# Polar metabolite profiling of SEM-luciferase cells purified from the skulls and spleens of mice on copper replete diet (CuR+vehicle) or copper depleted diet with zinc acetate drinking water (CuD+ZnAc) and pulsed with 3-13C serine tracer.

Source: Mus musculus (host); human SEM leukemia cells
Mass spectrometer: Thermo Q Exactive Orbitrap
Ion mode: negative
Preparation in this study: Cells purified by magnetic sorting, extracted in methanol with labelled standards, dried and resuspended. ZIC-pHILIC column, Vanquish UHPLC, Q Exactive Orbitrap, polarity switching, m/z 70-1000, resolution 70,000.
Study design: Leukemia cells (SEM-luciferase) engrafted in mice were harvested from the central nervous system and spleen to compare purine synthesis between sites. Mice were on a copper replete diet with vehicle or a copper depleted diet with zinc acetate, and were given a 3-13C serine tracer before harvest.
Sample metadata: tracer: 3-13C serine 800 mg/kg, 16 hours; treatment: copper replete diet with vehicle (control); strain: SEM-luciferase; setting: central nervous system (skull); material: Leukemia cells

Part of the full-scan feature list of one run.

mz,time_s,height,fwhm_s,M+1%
408.049,343,8.2e5,26,-
126.020,343,4.1e5,16,-
394.902,344,4.9e5,13,-
139.986,344,4.6e5,7,-
294.994,344,3.8e5,21,-
140.982,345,1.7e6,22,-
124.994,345,1.2e6,8,-
187.043,345,6.9e5,7,-
144.031,345,4.6e5,8,-
169.988,345,4.5e5,33,-
102.056,345,3.0e5,8,-
84.332,345,2.7e5,17,-
108.022,345,2.4e5,9,-
160.062,345,2.3e5,7,-
199.991,346,4.0e5,14,-
228.997,346,3.9e5,15,-
198.002,346,2.6e5,9,-
395.942,348,6.9e5,30,-
161.036,348,4.9e5,8,-
352.982,348,3.9e5,16,-
685.014,348,3.6e5,10,-
394.754,349,1.0e6,20,-
131.091,349,4.7e5,39,-
142.963,349,2.8e5,8,-
585.982,350,5.0e5,17,-
512.957,350,2.4e5,9,-
395.175,351,9.8e5,20,-
834.906,351,7.0e5,25,-
176.029,351,3.0e5,16,-
183.013,351,2.4e5,9,-
281.249,352,5.1e5,8,-
97.041,352,2.2e5,9,-
122.086,353,3.7e6,22,-
99.009,353,3.5e6,7,-
91.717,355,3.3e5,28,-
246.043,355,2.9e5,11,-
136.994,355,2.8e5,7,-
165.077,356,2.0e6,20,-
114.052,356,5.3e5,5,-
283.988,356,3.5e5,11,-
135.971,356,3.4e5,18,-
584.978,357,1.6e6,32,-
142.051,357,7.4e5,33,-
174.041,357,2.9e5,14,-
141.017,358,3.2e6,37,-
292.032,358,5.0e5,8,-
126.968,358,2.4e5,8,-
196.060,359,6.5e5,9,-
120.070,360,2.1e6,21,-
153.993,360,8.1e5,16,-
495.977,360,5.0e5,23,-
719.039,361,5.2e5,17,-
532.964,361,3.2e5,17,-
363.039,363,1.6e6,16,-
257.971,363,1.2e6,11,-
257.996,363,1.1e6,9,-
568.983,363,4.6e5,6,-
337.043,363,4.1e5,21,-
284.268,363,3.7e5,18,-
293.033,363,3.2e5,8,-
101.061,363,2.5e5,18,-
127.004,364,1.6e6,6,-
121.030,364,1.0e6,82,-
114.059,364,1.0e6,10,-
203.037,364,8.2e5,17,-
153.992,364,7.5e5,24,-
447.060,364,5.9e5,11,-
217.053,364,3.4e5,7,-
88.107,364,3.0e5,10,-
198.986,364,2.5e5,10,-
273.043,365,5.5e5,11,-
158.015,365,3.0e5,6,-
154.049,365,2.4e5,11,-
155.001,366,2.5e6,16,-
159.011,366,1.0e6,14,-
774.966,366,5.9e5,11,-
143.108,366,4.9e5,90,-
407.065,366,4.1e5,10,-
294.994,366,3.5e5,24,-
112.041,366,3.1e5,14,-
188.101,366,3.0e5,10,-
275.022,367,2.7e6,13,13
548.969,367,2.3e6,15,35
139.990,367,1.6e6,10,-
317.020,367,1.0e6,13,-
319.049,367,9.7e5,14,-
378.972,367,6.2e5,39,-
247.027,367,5.8e5,13,-
362.043,367,5.0e5,18,-
406.994,367,4.5e5,22,-
172.026,368,2.1e6,17,-
390.038,368,1.9e6,16,-
127.004,368,1.9e6,5,-
207.052,368,1.8e6,62,-
137.025,368,1.3e6,16,-
274.026,368,8.4e5,11,-
215.838,368,6.4e5,11,-
219.015,368,6.4e5,36,-
300.018,368,5.7e5,22,-
173.027,368,4.9e5,11,-
185.057,368,4.4e5,13,-
488.993,368,4.3e5,11,-
147.067,368,4.0e5,18,-
316.041,368,2.9e5,11,-
173.082,368,2.6e5,10,-
316.740,369,6.6e5,8,-
389.055,369,5.7e5,14,-
389.821,369,5.5e5,13,-
364.974,369,4.5e5,6,-
96.009,369,3.6e5,100,-
124.988,369,2.9e5,17,-
187.098,371,3.1e6,16,-
387.822,371,9.8e5,15,-
364.968,371,7.7e5,10,-
608.976,371,5.1e5,17,-
291.054,371,2.8e5,11,-
382.966,372,1.4e6,18,-
378.989,372,9.5e5,7,-
187.073,372,8.7e5,17,-
187.025,372,7.9e5,16,-
296.477,372,6.8e5,10,-
503.050,372,5.6e5,17,-
699.013,372,5.0e5,11,-
237.062,372,4.5e5,26,-
291.027,372,3.6e5,10,-
419.024,372,3.1e5,7,-
155.047,372,2.8e5,13,-
156.031,372,2.8e5,46,-
120.999,373,2.1e6,10,-
142.015,373,1.8e6,17,-
116.036,373,1.7e6,15,-
165.997,373,1.5e6,10,-
291.037,373,1.4e6,23,-
593.961,373,1.1e6,14,-
386.975,373,8.6e5,14,-
203.020,373,8.5e5,14,-
236.006,373,8.3e5,16,-
256.095,373,7.8e5,14,-
137.036,373,7.8e5,21,-
315.037,373,6.8e5,11,-
351.961,373,6.2e5,8,-
359.003,373,5.8e5,14,-
180.034,373,5.7e5,10,-
335.063,373,5.7e5,22,-
557.020,373,5.4e5,14,-
155.010,373,5.2e5,16,-
782.951,373,4.8e5,14,-
122.007,373,4.6e5,7,-
123.015,373,4.4e5,17,-
377.055,373,4.3e5,21,-
320.063,373,3.9e5,7,-
359.063,373,3.7e5,16,-
518.965,374,3.3e6,11,20
189.022,374,3.1e6,6,-
254.016,374,2.4e6,10,-
333.047,374,2.4e6,15,-
167.035,374,2.2e6,14,-
126.905,374,2.1e6,16,-
241.021,374,1.8e6,8,-
275.041,374,1.7e6,15,-
150.002,374,1.7e6,7,-
287.042,374,1.5e6,16,-
167.005,374,1.4e6,8,-
203.057,374,1.3e6,10,-
784.157,374,1.3e6,16,61
247.047,374,1.2e6,16,-
151.027,374,1.1e6,17,-
288.918,374,1.1e6,22,-
293.052,374,1.1e6,36,-
197.031,374,1.1e6,8,-
391.573,374,1.0e6,11,-
953.335,374,8.8e5,11,52
345.024,374,8.7e5,10,-
233.048,374,7.8e5,15,-
192.034,374,7.7e5,16,-
74.025,374,6.5e5,18,-
302.137,374,6.4e5,11,-
242.079,374,6.3e5,15,-
381.971,374,6.0e5,15,-
387.062,374,5.8e5,6,-
303.054,374,4.9e5,10,-
455.099,374,4.6e5,10,-
573.093,374,4.5e5,17,-
318.933,374,3.8e5,11,-
319.004,374,3.5e5,18,-
171.067,374,3.1e5,31,-
405.049,374,3.1e5,8,-
176.029,374,3.1e5,8,-
289.030,375,4.5e6,14,19
168.078,375,4.3e6,14,-
115.004,375,4.0e6,13,-
380.987,375,2.9e6,24,-
159.030,375,2.4e6,14,-
286.920,375,2.4e6,30,-
71.014,375,1.6e6,74,-
219.052,375,1.5e6,17,-
423.060,375,1.2e6,23,-
249.062,375,1.1e6,45,-
231.052,375,7.5e5,26,-
415.066,375,6.8e5,5,-
475.072,375,6.5e5,15,-
379.979,375,6.0e5,28,-
199.025,375,5.7e5,31,-
345.065,375,5.6e5,14,-
348.964,375,4.6e5,25,-
344.987,375,4.5e5,11,-
319.988,375,4.3e5,9,-
477.070,375,3.9e5,49,-
298.004,375,3.8e5,11,-
265.149,375,3.8e5,8,-
114.020,375,3.6e5,54,-
307.971,375,3.4e5,9,-
391.089,375,3.0e5,8,-
242.029,376,3.7e6,10,18
265.057,376,2.8e6,14,17
476.162,376,2.7e6,17,58
487.096,376,7.9e5,18,-
378.032,376,5.8e5,11,-
274.482,376,5.5e5,13,-
114.937,376,5.1e5,20,-
126.020,376,4.9e5,83,-
433.065,376,3.9e5,9,-
91.717,376,3.0e5,29,-
145.015,377,3.7e6,17,-
243.052,377,3.5e6,21,-
453.090,377,2.4e6,17,18
277.057,377,2.3e6,24,-
113.025,377,2.1e6,22,-
218.036,377,2.0e6,9,-
460.079,377,1.9e6,18,-
287.059,377,1.8e6,15,-
374.079,377,1.5e6,11,-
149.046,377,1.3e6,15,-
163.041,377,1.2e6,9,-
323.044,377,9.8e5,13,-
545.114,377,9.1e5,9,-
185.987,377,8.2e5,91,-
125.025,377,7.3e5,28,-
297.047,377,7.3e5,11,-
193.036,377,6.7e5,31,-
343.066,377,6.0e5,14,-
351.075,377,5.5e5,22,-
152.036,377,5.2e5,71,-
397.043,377,4.9e5,13,-
457.061,377,4.6e5,20,-
207.013,377,4.5e5,59,-
278.014,377,4.1e5,13,-
679.021,377,4.0e5,5,-
200.057,377,3.8e5,22,-
181.064,377,3.3e5,9,-
208.062,377,3.3e5,14,-
295.068,377,2.9e5,15,-
245.045,379,3.3e6,15,-
141.020,379,3.0e6,14,-
202.049,379,2.0e6,14,-
164.989,379,1.1e6,24,-
260.055,379,1.1e6,13,-
186.087,379,8.9e5,15,-
464.119,379,8.1e5,7,-
401.059,379,7.5e5,39,-
277.038,379,7.5e5,16,-
213.041,379,5.0e5,17,-
422.064,379,4.7e5,10,-
241.036,379,3.7e5,31,-
319.022,379,3.6e5,11,-
169.082,379,3.4e5,9,-
210.034,379,3.2e5,31,-
279.037,379,3.2e5,5,-
169.015,380,1.9e6,18,-
153.020,380,1.7e6,21,-
469.085,380,1.4e6,16,-
261.051,380,8.7e5,11,-
215.020,380,6.6e5,22,-
217.036,380,6.5e5,30,-
276.073,380,4.1e5,22,-
115.077,380,3.8e5,62,-
151.062,381,4.7e6,16,9
201.041,381,3.7e6,23,-
531.118,381,3.6e6,14,21
458.904,381,9.8e5,30,-
530.122,381,9.7e5,15,-
189.091,381,7.1e5,15,-
143.035,381,6.6e5,21,-
144.031,381,6.1e5,52,-
122.025,381,4.9e5,95,-
458.041,381,4.8e5,6,-
547.112,381,4.6e5,14,-
367.008,381,4.2e5,28,-
253.034,381,4.1e5,22,-
193.012,381,3.8e5,8,-
119.050,381,3.6e5,14,-
325.068,381,3.4e5,20,-
212.024,382,1.9e6,11,-
326.189,382,1.8e6,63,-
479.087,382,1.6e6,20,21
100.004,382,1.6e6,47,-
341.173,382,7.7e5,13,-
523.076,382,5.9e5,16,-
313.165,382,5.4e5,31,-
166.015,382,5.1e5,26,-
226.019,382,4.8e5,64,-
259.005,382,4.3e5,14,-
129.031,382,4.3e5,39,-
419.066,382,3.9e5,14,-
244.055,382,3.9e5,22,-
286.063,382,3.8e5,7,-
244.974,382,3.3e5,7,-
179.036,382,3.2e5,10,-
118.015,382,3.1e5,29,-
99.009,383,4.3e6,34,-
110.025,383,9.0e5,117,-
216.016,383,8.7e5,25,-
474.088,383,8.5e5,16,-
593.119,383,7.9e5,13,-
381.991,383,5.4e5,25,-
249.043,383,5.3e5,13,-
206.991,383,4.4e5,24,-
299.881,383,4.2e5,48,-
437.075,383,4.1e5,23,-
189.052,383,3.9e5,34,-
478.089,383,3.8e5,16,-
393.093,383,3.6e5,9,-
345.084,383,3.2e5,15,-
241.218,383,2.8e5,11,-
185.046,383,2.8e5,11,-
156.002,383,2.7e5,15,-
214.036,383,2.3e5,10,-
378.135,384,1.4e6,13,-
183.030,384,9.2e5,21,-
212.076,384,8.9e5,61,-
106.041,384,7.0e5,17,-
109.041,384,6.6e5,42,-
207.030,384,6.3e5,21,-
145.051,384,4.9e5,25,-
125.900,384,4.6e5,21,-
370.060,384,4.4e5,25,-
435.079,384,4.4e5,24,-
223.047,384,4.2e5,24,-
173.046,384,3.5e5,30,-
292.068,384,2.8e5,18,-
109.030,384,2.8e5,11,-
195.030,384,2.7e5,14,-
72.993,385,1.8e6,76,-
205.160,385,1.2e6,60,-
305.052,385,1.1e6,37,-
221.082,385,7.5e5,69,-
137.941,385,7.0e5,57,-
364.055,385,6.0e5,40,-
159.078,385,6.0e5,13,-
163.062,385,5.7e5,46,-
197.996,385,4.9e5,11,-
556.073,385,4.8e5,13,-
269.213,385,4.8e5,78,-
283.069,385,4.7e5,17,-
251.078,385,4.5e5,26,-
337.332,385,3.7e5,52,-
187.073,385,3.2e5,8,-
202.045,385,2.7e5,18,-
123.902,387,1.4e6,56,-
226.040,387,1.0e6,20,-
225.041,387,6.8e5,29,-
821.578,387,3.6e5,32,-
432.084,387,3.2e5,13,-
140.036,387,2.8e5,29,-
205.072,387,2.7e5,8,-
135.945,388,1.7e6,63,-
170.994,388,1.3e6,14,-
157.124,388,1.1e6,64,-
369.100,388,1.0e6,18,29
347.027,388,6.8e5,29,-
575.109,388,6.8e5,15,-
196.062,388,6.5e5,15,-
404.046,388,5.6e5,18,-
183.013,388,4.3e5,69,-
297.245,388,3.1e5,25,-
954.336,388,2.8e5,13,-
281.029,388,2.4e5,13,-
339.201,389,4.6e6,69,22
255.234,389,4.4e6,61,-
127.004,389,2.6e6,32,-
283.265,389,2.5e6,60,-
349.060,389,8.9e5,13,-
146.083,389,8.2e5,24,-
172.958,389,7.7e5,17,-
220.120,389,6.6e5,20,-
235.047,389,6.3e5,26,-
170.010,389,6.0e5,60,-
229.036,389,5.6e5,21,-
415.010,389,4.3e5,26,-
281.249,389,4.0e5,55,-
846.593,389,3.9e5,54,63
112.041,389,2.8e5,6,-
183.000,389,2.8e5,10,-
159.067,389,2.5e5,9,-
287.965,389,2.5e5,8,-
135.045,390,1.4e6,40,-
222.099,390,9.1e5,18,-
292.032,390,6.3e5,29,-
351.142,390,6.2e5,16,-
165.020,390,5.7e5,61,-
